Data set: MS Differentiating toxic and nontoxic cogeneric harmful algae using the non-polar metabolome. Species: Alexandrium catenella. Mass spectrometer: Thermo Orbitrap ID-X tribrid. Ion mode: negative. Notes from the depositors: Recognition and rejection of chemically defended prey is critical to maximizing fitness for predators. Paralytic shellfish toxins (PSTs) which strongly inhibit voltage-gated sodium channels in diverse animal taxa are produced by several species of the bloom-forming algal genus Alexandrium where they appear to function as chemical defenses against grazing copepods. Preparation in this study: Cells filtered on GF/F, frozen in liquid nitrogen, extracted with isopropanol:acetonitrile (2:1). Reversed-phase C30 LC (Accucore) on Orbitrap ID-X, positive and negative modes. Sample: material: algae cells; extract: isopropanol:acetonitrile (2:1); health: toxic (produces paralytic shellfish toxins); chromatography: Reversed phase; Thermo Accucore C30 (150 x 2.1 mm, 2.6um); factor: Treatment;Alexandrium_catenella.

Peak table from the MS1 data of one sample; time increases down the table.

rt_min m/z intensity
4.30 401.005 9.1e4
4.30 369.035 8.9e4
4.30 664.516 8.8e4
4.30 672.502 8.4e4
4.31 849.513 1.4e5
4.31 844.535 1.3e5
4.31 1241.724 1.0e5
4.32 601.503 3.0e5
4.32 663.495 2.9e5
4.32 769.547 1.7e5
4.32 968.541 1.5e5
4.32 758.488 1.4e5
4.32 212.911 1.3e5
4.32 874.530 1.2e5
4.32 866.600 1.1e5
4.32 620.450 9.7e4
4.33 755.532 1.6e5
4.33 813.494 1.4e5
4.33 273.017 1.1e5
4.34 823.558 5.6e5
4.34 767.504 1.7e5
4.34 681.542 1.3e5
4.34 593.082 9.9e4
4.34 891.546 9.9e4
4.34 569.022 9.5e4
4.35 699.516 2.6e5
4.35 714.508 2.2e5
4.35 387.026 1.4e5
4.35 839.509 1.0e5
4.35 669.461 9.7e4
4.35 479.091 9.2e4
4.35 733.030 8.9e4
4.35 430.996 8.3e4
4.36 633.485 4.4e5
4.36 345.104 2.3e5
4.36 521.470 1.6e5
4.36 601.029 1.1e5
4.36 440.998 1.0e5
4.36 299.099 5.0e5
4.36 1042.548 1.7e5
4.36 774.495 1.6e5
4.36 868.503 9.0e4
4.36 611.452 8.8e4
4.37 933.539 3.4e5
4.37 869.500 3.1e5
4.37 743.532 2.4e5
4.37 749.473 2.3e5
4.37 248.961 2.0e5
4.37 525.454 1.7e5
4.37 589.501 1.6e5
4.37 483.454 1.3e5
4.37 706.538 1.2e5
4.37 835.538 1.2e5
4.37 341.145 1.0e5
4.37 1498.006 1.0e5
4.37 405.071 9.6e4
4.38 916.583 4.8e5
4.38 725.532 3.9e5
4.38 1470.013 2.5e5
4.38 1290.986 9.4e4
4.38 821.534 8.8e4
4.38 852.585 8.3e4
4.39 564.463 3.5e5
4.39 719.452 2.1e5
4.39 1347.958 1.3e5
4.39 849.535 1.1e5
4.39 401.005 8.7e4
4.39 581.022 8.2e4
4.40 836.581 4.2e5
4.40 734.499 1.2e5
4.40 616.492 9.5e4
4.40 784.496 9.3e4
4.41 650.468 5.2e5
4.41 876.552 3.2e5
4.41 1167.987 1.9e5
4.42 772.522 3.7e5
4.42 746.488 3.1e5
4.42 676.492 2.4e5
4.42 1168.991 2.4e5
4.42 367.264 1.6e5
4.42 1043.560 1.5e5
4.42 734.431 1.3e5
4.42 642.490 1.2e5
4.42 621.485 1.2e5
4.42 770.480 1.2e5
4.42 659.505 1.0e5
4.42 533.043 9.6e4
4.43 815.506 4.0e5
4.43 1185.994 3.2e5
4.43 910.590 2.2e5
4.43 173.435 1.6e5
4.43 883.493 1.6e5
4.43 1461.029 9.2e4
4.43 294.179 8.9e4
4.43 882.683 8.3e4
4.44 915.546 1.8e5
4.44 244.986 1.0e5
4.44 254.987 9.6e4
4.44 248.996 9.6e4
4.44 774.479 9.4e4
